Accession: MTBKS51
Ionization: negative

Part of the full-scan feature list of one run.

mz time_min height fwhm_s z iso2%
839.293 5.78 2.6e1 6 - -
778.284 5.78 1.8e1 3 - -
503.163 5.78 1.3e1 3 - -
678.116 5.78 1.1e1 5 - -
134.990 5.78 1.5e1 5 - -
675.132 5.78 8.1e0 4 - -
763.303 5.79 3.8e1 5 - -
102.952 5.79 2.5e1 4 - -
790.288 5.79 1.6e1 3 - -
620.311 5.81 8.6e0 8 - -
118.993 5.82 1.2e1 10 - -
101.946 5.84 4.1e0 7 - -
115.923 5.84 2.7e1 14 - -
162.893 5.84 5.1e0 8 - -
522.333 5.85 1.9e1 8 - -
100.935 5.85 1.5e1 13 - -
879.249 5.85 6.1e0 4 - -
537.322 5.86 9.1e0 4 - -
158.896 5.86 5.1e0 6 - -
853.381 5.86 5.1e0 4 - -
464.103 5.87 5.4e1 3 - -
179.107 5.88 9.7e0 6 - -
593.092 5.89 7.1e0 3 - -
746.263 5.89 5.1e0 5 - -
133.008 5.89 7.1e0 8 - -
583.258 5.89 4.3e0 3 - -
889.215 5.89 4.1e0 4 - -
591.168 5.90 4.2e1 3 - -
524.048 5.90 1.3e1 5 - -
262.860 5.91 1.0e1 5 - -
621.339 5.91 1.0e1 4 - -
146.942 5.92 1.8e1 6 - -
520.309 5.93 2.3e1 5 - -
183.014 5.93 2.0e1 3 - -
383.116 5.93 9.1e0 4 - -
561.305 5.93 9.1e0 4 - -
678.131 5.94 1.5e1 5 - -
427.163 5.95 2.0e1 3 - -
430.116 5.96 3.1e1 3 1 -
835.321 5.97 1.7e1 7 - -
521.120 5.97 1.3e1 3 - -
590.266 5.98 3.0e1 4 - -
103.918 5.99 1.5e1 3 - -
573.268 6.00 4.9e1 4 - -
617.258 6.00 4.3e1 4 - -
532.033 6.00 5.9e1 6 - -
977.194 6.00 4.4e1 4 - -
1110.357 6.00 4.3e1 4 - -
1094.363 6.00 3.6e1 4 - -
1111.386 6.00 2.5e1 4 - -
336.040 6.00 2.3e1 6 - -
134.987 6.00 1.1e1 4 - -
561.112 6.00 8.3e0 3 - -
546.071 6.01 5.6e1 5 - -
1009.134 6.01 4.6e1 4 - -
476.756 6.01 3.9e1 4 - -
428.101 6.01 3.9e1 3 - -
248.849 6.01 1.8e1 4 - -
955.212 6.02 5.3e1 4 - -
969.205 6.02 5.1e1 4 - -
518.074 6.02 3.9e1 4 - -
592.023 6.02 3.0e1 7 - -
571.034 6.02 2.8e1 6 - -
625.004 6.02 2.3e1 5 - -
971.204 6.02 2.2e1 6 - -
765.377 6.02 1.7e1 5 - -
720.958 6.02 1.3e1 4 - -
462.093 6.02 1.3e1 5 - -
179.885 6.02 9.2e0 5 - -
634.999 6.02 7.1e0 3 - -
1008.124 6.03 3.4e1 4 - -
558.050 6.03 2.9e1 3 - -
643.000 6.03 2.1e1 4 - -
183.016 6.03 1.4e1 5 - -
984.254 6.03 1.2e1 5 - -
645.241 6.03 1.2e1 5 - -
341.106 6.04 5.0e1 5 - -
371.113 6.04 4.7e1 5 - -
152.898 6.04 2.7e1 4 - -
226.879 6.05 2.6e1 6 - -
493.587 6.05 1.1e1 4 - -
823.255 6.05 8.1e0 3 - -
487.118 6.06 4.5e1 4 - -
563.009 6.07 1.1e1 5 - -
805.325 6.10 1.8e1 3 - -
563.331 6.10 1.6e1 8 - -
761.306 6.10 1.6e1 4 - -
678.141 6.10 1.0e1 4 - -
117.928 6.11 1.8e1 4 - -
821.321 6.11 1.7e1 8 - -
137.010 6.12 4.4e1 25 - -
183.013 6.12 1.4e1 6 - -
521.322 6.13 3.4e1 4 - -
178.977 6.13 1.0e1 5 - -
777.277 6.13 8.1e0 3 - -
101.938 6.14 1.6e1 3 - -
521.333 6.15 4.3e1 7 - -
146.936 6.15 2.0e1 5 - -
171.104 6.15 1.7e1 6 - -
134.990 6.16 1.2e1 9 - -
112.986 6.16 9.1e0 8 - -
427.105 6.16 4.7e0 4 - -
206.971 6.17 2.4e1 7 - -
429.174 6.17 1.2e1 3 - -
577.331 6.17 6.1e0 2 - -
145.926 6.18 1.2e1 3 - -
594.133 6.18 4.1e0 4 - -
551.179 6.20 1.8e1 4 - -
607.361 6.20 1.6e1 7 - -
803.316 6.20 6.1e0 4 - -
162.891 6.20 5.4e0 8 - -
793.241 6.21 8.1e0 6 - -
417.255 6.21 4.1e0 4 - -
822.322 6.22 1.9e1 6 - -
691.074 6.22 1.3e1 8 - -
223.054 6.22 7.3e0 7 - -
495.096 6.22 7.1e0 2 - -
389.122 6.22 6.1e0 4 - -
125.879 6.22 5.1e0 3 - -
162.897 6.22 4.1e0 6 - -
592.165 6.22 4.8e1 2 - -
101.943 6.22 6.1e0 5 - -
125.930 6.22 5.9e0 4 - -
206.976 6.23 2.9e1 12 - -
103.923 6.23 1.6e1 4 - -
523.342 6.24 2.5e1 4 - -
559.307 6.24 8.1e0 4 - -
183.019 6.25 1.0e1 5 - -
779.308 6.25 3.0e0 5 - -
146.937 6.26 1.9e1 6 - -
749.275 6.26 5.1e0 4 - -
105.934 6.26 3.0e0 4 - -
162.989 6.27 1.6e1 4 - -
190.927 6.28 1.4e1 5 - -
592.171 6.29 3.8e1 4 - -
262.860 6.29 1.4e1 6 - -
522.336 6.29 1.3e1 5 - -
101.938 6.29 1.2e1 4 - -
667.358 6.29 1.0e1 4 - -
156.888 6.29 4.1e0 4 - -
112.986 6.30 1.0e1 5 - -
195.920 6.30 6.1e0 3 - -
572.227 6.31 1.7e1 3 - -
103.923 6.31 1.6e1 6 - -
115.924 6.32 3.3e1 7 - -
134.986 6.32 1.2e1 7 - -
533.277 6.32 9.1e0 4 - -
118.937 6.32 8.1e0 4 - -
469.175 6.33 1.3e1 6 - -
114.939 6.33 8.3e0 9 - -
760.233 6.33 4.1e0 5 - -
144.925 6.33 1.2e1 7 - -
851.369 6.33 3.0e0 4 - -
178.980 6.34 1.4e1 7 - -
100.935 6.35 2.2e1 4 - -
117.932 6.35 1.4e1 11 - -
118.994 6.35 1.1e1 4 - -
410.030 6.36 7.5e0 5 - -
235.936 6.36 5.1e0 4 - -
640.101 6.37 5.7e1 5 - -
179.111 6.37 5.1e1 5 - -
592.154 6.37 2.4e1 5 - -
438.023 6.38 3.1e1 4 - -
183.016 6.38 1.4e1 8 - -
577.316 6.38 1.1e1 3 - -
643.116 6.38 8.1e0 4 - -
438.029 6.38 2.8e1 4 - -
612.114 6.38 2.1e1 7 - -
203.057 6.38 8.1e0 4 - -
156.891 6.38 4.1e0 4 - -
173.879 6.39 1.1e1 3 - -
641.116 6.40 4.1e1 8 - -
101.020 6.40 4.1e0 5 - -
223.091 6.41 1.3e1 5 - -
839.367 6.41 8.1e0 5 - -
174.880 6.41 7.1e0 6 - -
853.317 6.41 6.1e0 5 - -
171.934 6.41 4.1e0 4 - -
621.343 6.42 7.1e0 5 - -
552.104 6.42 3.0e0 5 - -
100.933 6.43 2.2e1 14 - -
190.929 6.44 1.3e1 5 - -
678.136 6.44 8.6e0 5 - -
178.980 6.45 1.7e1 3 - -
183.022 6.45 1.2e1 4 - -
114.937 6.46 9.1e0 4 - -
165.903 6.47 6.1e0 3 - -
714.263 6.47 4.1e0 6 - -
146.940 6.48 2.1e1 6 - -
133.014 6.49 5.1e0 5 - -
658.104 6.49 4.1e0 8 - -
152.901 6.49 5.1e0 5 - -
678.117 6.49 5.1e0 4 - -
218.867 6.50 1.0e1 7 - -
448.204 6.50 3.0e0 3 - -
206.974 6.52 2.4e1 9 - -
575.308 6.52 1.5e1 4 - -
741.107 6.52 6.1e0 9 - -
101.937 6.53 1.3e1 4 - -
657.105 6.53 1.1e1 6 - -
521.309 6.53 1.0e1 3 - -
127.946 6.53 4.1e0 4 - -
127.869 6.55 3.0e0 4 - -
471.191 6.56 2.7e1 5 - -
677.131 6.56 1.5e1 8 - -
144.921 6.56 1.1e1 3 - -
610.081 6.56 1.0e1 4 - -
779.322 6.56 4.1e0 2 - -
262.869 6.58 1.3e1 2 - -
151.927 6.58 3.5e0 6 - -
519.327 6.59 9.9e0 3 - -
612.053 6.59 8.1e0 4 - -
171.936 6.59 6.1e0 6 - -
179.104 6.60 6.1e0 4 - -
118.992 6.60 1.2e1 10 - -
190.925 6.60 1.1e1 4 - -
134.990 6.61 1.4e1 3 - -
439.031 6.61 6.1e0 4 - -
605.345 6.62 2.2e1 4 - -
187.848 6.62 5.1e0 3 - -
112.984 6.63 9.1e0 4 - -
134.897 6.63 5.1e0 5 - -
746.207 6.63 4.1e0 4 - -
228.161 6.64 1.3e1 8 - -
183.014 6.65 2.0e1 8 - -
179.110 6.65 7.1e0 4 - -
607.352 6.66 6.8e0 3 - -
144.919 6.66 1.1e1 4 - -
190.930 6.66 1.0e1 5 - -
118.996 6.68 8.1e0 5 - -
379.787 6.68 5.1e0 3 - -
519.314 6.69 5.1e0 5 - -
100.930 6.70 1.8e1 2 - -
535.065 6.70 1.5e1 4 - -
114.937 6.70 1.0e1 5 - -
563.347 6.70 8.1e0 4 - -
144.929 6.71 1.2e1 3 - -
619.323 6.71 1.2e1 3 - -
492.089 6.71 1.0e1 3 - -
117.928 6.71 1.9e1 20 - -
662.242 6.71 6.8e0 5 - -
561.324 6.74 1.2e1 5 - -
506.132 6.74 1.0e1 4 - -
216.871 6.75 4.5e0 3 - -
195.910 6.76 3.1e0 5 - -
127.947 6.77 5.1e0 4 - -
162.984 6.78 2.4e1 20 - -
543.307 6.78 1.2e1 3 - -
171.940 6.79 6.3e0 4 - -
427.084 6.79 4.1e0 5 - -
103.920 6.80 1.7e1 7 - -
839.417 6.80 5.1e0 5 - -
730.047 6.80 4.1e0 6 - -
206.973 6.81 2.6e1 4 - -
174.878 6.81 1.4e1 6 - -
444.135 6.82 3.9e1 12 - -
100.935 6.82 2.7e1 10 - -
102.948 6.82 3.6e1 7 - -
708.119 6.84 5.1e0 7 - -
852.372 6.86 5.0e0 5 - -
117.930 6.87 1.7e1 5 - -
112.984 6.87 1.1e1 6 - -
118.926 6.88 5.2e0 6 - -
156.897 6.88 4.1e0 5 - -
444.142 6.89 3.7e1 5 - -
145.931 6.89 2.4e1 5 - -
162.981 6.90 2.0e1 3 - -
103.925 6.90 1.8e1 4 - -
235.927 6.90 1.2e1 3 - -
101.941 6.92 1.1e1 9 - -
229.022 6.92 7.1e0 7 - -
100.932 6.93 2.3e1 10 - -
144.925 6.93 2.0e1 14 - -
183.017 6.93 1.6e1 13 - -
492.111 6.93 7.8e0 3 - -
103.922 6.94 1.9e1 6 - -
190.927 6.96 1.3e1 5 - -
117.931 6.97 2.2e1 7 - -
134.989 6.97 1.7e1 5 - -
102.950 6.98 3.4e1 44 - -
183.013 6.99 1.2e1 6 - -
128.934 7.00 3.0e0 6 - -
189.866 7.03 3.0e0 4 - -
605.338 7.04 7.1e0 5 - -
709.326 7.04 5.1e0 8 - -
118.930 7.05 7.4e0 5 - -
112.984 7.06 8.1e0 6 - -
127.872 7.06 6.1e0 8 - -
162.986 7.07 1.8e1 11 - -
123.904 7.07 5.1e0 3 - -
134.986 7.08 1.3e1 5 - -
101.940 7.08 1.2e1 4 - -
262.864 7.08 1.2e1 5 - -
125.875 7.08 9.4e0 4 - -
561.337 7.08 8.1e0 3 - -
150.917 7.08 5.1e0 4 - -
206.975 7.09 3.0e1 9 - -
190.873 7.09 4.1e0 4 - -
591.314 7.09 4.1e0 5 - -
134.896 7.10 7.1e0 4 - -
744.186 7.10 6.1e0 5 - -
440.832 7.10 5.1e0 6 - -
103.919 7.11 1.4e1 6 - -
187.983 7.11 6.1e0 6 - -
112.989 7.12 9.1e0 4 - -
174.875 7.13 2.0e1 8 - -
352.854 7.14 8.1e0 3 - -
183.017 7.15 1.4e1 10 - -
125.880 7.15 5.4e0 5 - -
143.988 7.15 4.1e0 8 - -
352.848 7.19 1.1e1 2 - -
118.995 7.20 1.2e1 6 - -
123.902 7.20 3.0e0 3 - -
134.990 7.21 1.7e1 8 - -
144.930 7.21 1.4e1 5 - -
263.859 7.21 7.1e0 6 - -
145.934 7.22 2.3e1 7 - -
206.974 7.23 2.9e1 7 - -
190.925 7.24 1.7e1 5 - -
125.931 7.25 1.4e1 17 - -
101.935 7.26 1.2e1 9 - -
262.860 7.26 1.6e1 7 - -
174.869 7.26 1.2e1 5 - -
496.727 7.26 6.1e0 4 - -
142.933 7.26 4.1e0 5 - -
103.922 7.27 1.8e1 13 - -
187.981 7.28 9.1e0 3 - -
115.922 7.29 3.4e1 55 - -
543.310 7.30 4.1e0 7 - -
117.930 7.32 2.2e1 23 - -
145.930 7.32 1.5e1 4 - -
127.876 7.32 4.1e0 3 - -
217.863 7.32 1.0e1 7 - -
379.790 7.33 5.1e0 4 - -
207.921 7.33 4.1e0 5 - -
469.773 7.34 9.1e0 5 - -
165.899 7.34 7.1e0 4 - -
114.934 7.35 1.2e1 7 - -
113.930 7.35 5.4e0 5 - -
206.971 7.37 2.6e1 5 - -
262.855 7.37 1.5e1 3 - -
122.898 7.37 4.1e0 5 - -
178.986 7.38 1.1e1 7 - -
100.935 7.40 2.6e1 21 - -
195.920 7.40 6.1e0 5 - -
190.870 7.40 4.5e0 7 - -
173.928 7.41 5.1e0 7 - -
162.932 7.41 4.4e0 3 - -
242.176 7.44 4.6e1 5 - -
137.008 7.44 3.9e1 6 - -
118.996 7.44 1.2e1 5 - -
122.894 7.44 6.1e0 7 - -
128.929 7.44 6.1e0 5 - -
112.987 7.47 7.1e0 8 - -
749.382 7.47 4.1e0 4 - -
115.921 7.48 4.1e1 12 - -
218.875 7.48 1.5e1 4 - -
101.943 7.48 1.2e1 4 - -
125.930 7.49 2.0e1 6 - -
174.884 7.49 1.2e1 6 - -
707.315 7.49 1.0e1 4 - -
143.989 7.49 6.0e0 3 - -
751.399 7.49 5.1e0 4 - -
262.865 7.50 1.2e1 5 - -
135.900 7.50 8.1e0 14 - -
147.893 7.50 5.1e0 5 - -
104.932 7.51 5.1e0 5 - -
183.018 7.52 2.2e1 3 - -
145.931 7.52 2.0e1 11 - -
209.089 7.52 1.0e1 3 - -
127.945 7.52 9.1e0 4 - -
206.972 7.55 3.3e1 8 - -
174.879 7.55 1.6e1 5 - -
225.899 7.55 6.0e0 5 - -
146.943 7.57 2.5e1 6 - -
114.937 7.58 1.1e1 5 - -
103.924 7.59 1.8e1 6 - -
603.345 7.59 6.1e0 4 - -
172.865 7.59 1.0e1 4 - -
118.996 7.60 8.1e0 7 - -
329.236 7.61 8.1e0 6 - -
104.927 7.61 5.1e0 4 - -
218.872 7.62 1.4e1 8 - -
110.950 7.62 5.1e0 3 - -
162.985 7.63 1.9e1 12 - -
134.988 7.64 1.2e1 5 - -
160.893 7.64 4.1e0 5 - -
115.922 7.66 4.7e1 20 - -
146.939 7.66 1.9e1 6 - -
425.114 7.67 3.0e0 5 - -
190.927 7.68 1.2e1 6 - -
245.795 7.68 4.1e0 6 - -
178.980 7.70 1.4e1 7 - -
118.995 7.73 1.5e1 6 - -
112.989 7.73 8.1e0 7 - -
129.930 7.73 6.1e0 5 - -
183.016 7.74 1.7e1 7 - -
154.946 7.74 4.1e0 3 - -
117.929 7.75 2.3e1 11 - -
118.930 7.77 8.1e0 9 - -
